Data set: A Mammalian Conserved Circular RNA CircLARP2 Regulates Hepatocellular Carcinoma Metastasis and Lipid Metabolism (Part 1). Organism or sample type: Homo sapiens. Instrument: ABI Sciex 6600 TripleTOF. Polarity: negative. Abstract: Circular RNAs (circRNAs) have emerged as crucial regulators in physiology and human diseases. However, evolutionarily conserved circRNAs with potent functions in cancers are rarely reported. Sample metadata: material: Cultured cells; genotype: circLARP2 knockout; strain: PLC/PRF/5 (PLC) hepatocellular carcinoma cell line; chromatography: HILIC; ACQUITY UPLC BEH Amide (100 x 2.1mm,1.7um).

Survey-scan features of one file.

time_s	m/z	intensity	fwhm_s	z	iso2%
724	1478.5198	5.0e5	5	2	-
724	745.9314	4.3e5	9	-	-
724	1482.9127	4.1e5	7	1	40
724	1540.1417	2.8e5	6	1	-
724	1524.1407	2.4e5	12	-	-
724	1490.5127	1.9e5	5	1	-
724	906.6358	1.8e5	7	-	-
724	821.5515	1.6e5	13	-	-
724	1594.2130	1.0e5	8	-	-
725	1335.8557	1.2e6	9	1	41
725	636.5604	8.8e5	7	1	13
725	764.5601	6.6e5	8	1	-
725	754.6223	4.5e5	7	1	-
725	662.5756	4.0e5	10	1	-
725	1500.1930	3.4e5	7	1	-
725	1449.8468	3.1e5	8	1	-
725	1486.1269	2.0e5	6	1	85
725	1492.0339	1.9e5	8	2	-
725	1107.2420	1.4e5	4	-	-
726	1105.7366	4.5e5	4	2	-
726	265.1487	2.1e5	9	-	-
726	590.5532	1.6e5	5	-	-
726	1592.2041	1.6e5	9	-	-
726	876.5227	1.4e5	10	-	-
727	1467.4176	9.6e5	5	1	-
727	231.9321	8.6e5	16	-	-
727	1534.9031	8.1e5	7	1	40
727	311.0207	2.1e5	9	-	-
727	862.5600	2.1e5	4	-	-
727	325.1854	1.3e5	7	-	-
728	910.6588	9.4e5	17	-	-
728	1628.9683	6.5e5	8	1	55
728	1543.2153	3.9e5	9	1	54
728	690.5461	2.0e5	5	1	-
728	1423.8324	1.8e5	5	-	-
728	1553.2260	1.2e5	4	-	-
728	1505.5657	1.1e5	4	-	-
729	956.7071	6.7e5	7	1	21
729	869.6499	5.5e5	7	1	-
729	1309.8398	5.5e5	8	1	32
729	669.5126	2.3e5	8	1	-
729	1155.7900	1.9e5	5	-	-
729	960.6353	1.9e5	10	-	-
729	927.6190	1.8e5	11	-	-
729	1070.7012	1.7e5	6	-	-
729	236.1059	1.6e5	40	-	-
729	401.0790	1.6e5	12	-	-
729	952.6339	1.1e5	7	-	-
729	1611.2035	9.7e4	8	-	-
730	1034.7398	1.1e6	7	1	22
730	1255.7759	7.6e5	6	1	38
730	730.5794	6.5e5	8	1	-
730	988.7346	3.3e5	6	1	-
730	1517.1772	2.1e5	9	-	-
730	1279.8296	1.9e5	6	1	-
730	888.5785	1.6e5	5	-	-
730	862.6369	1.1e5	5	-	-
730	1578.2369	9.9e4	7	-	-
731	1331.8230	3.0e5	7	1	43
731	979.6407	3.0e5	7	1	-
731	973.6222	2.9e5	7	1	-
731	858.5870	2.7e5	6	1	-
731	761.5830	2.2e5	6	-	-
731	1642.3211	2.1e5	6	1	-
731	1161.7402	1.8e5	15	1	31
732	976.6980	5.9e5	6	1	16
732	782.6112	4.2e5	8	-	-
732	780.6387	3.3e5	7	1	-
732	681.5274	2.8e5	7	1	-
732	930.6919	2.0e5	6	1	-
732	751.5494	1.4e5	14	-	-
732	1569.2224	1.3e5	9	1	-
732	817.0598	1.2e5	8	-	-
732	901.5995	9.8e4	5	-	-
733	786.6053	4.9e5	12	1	-
733	1615.2757	4.9e5	6	1	57
733	849.6758	2.3e5	8	1	-
733	815.6683	1.9e5	9	-	-
733	1683.2685	1.2e5	6	1	-
733	962.7199	1.1e5	5	-	-
733	1656.2221	1.1e5	6	-	-
733	865.5806	1.1e5	21	-	-
733	760.5161	9.8e4	29	-	-
734	1588.2327	4.2e5	7	1	82
734	952.5880	3.6e5	10	1	-
734	808.5508	3.4e5	8	1	-
734	717.5628	3.3e5	20	1	-
734	1008.7243	2.9e5	7	1	25
734	812.6203	2.8e5	9	1	-
734	940.6301	2.5e5	10	1	-
734	918.6646	2.0e5	7	-	-
734	1645.2722	1.5e5	9	1	73
734	816.1948	1.4e5	10	-	-
734	943.6785	1.3e5	9	1	-
734	1658.2406	1.1e5	8	-	-
734	1614.2443	1.1e5	6	-	-
734	1562.2167	1.0e5	7	1	-
734	1166.7815	9.6e4	6	-	-
735	866.6308	1.1e6	8	1	-
735	732.5579	8.7e5	9	1	14
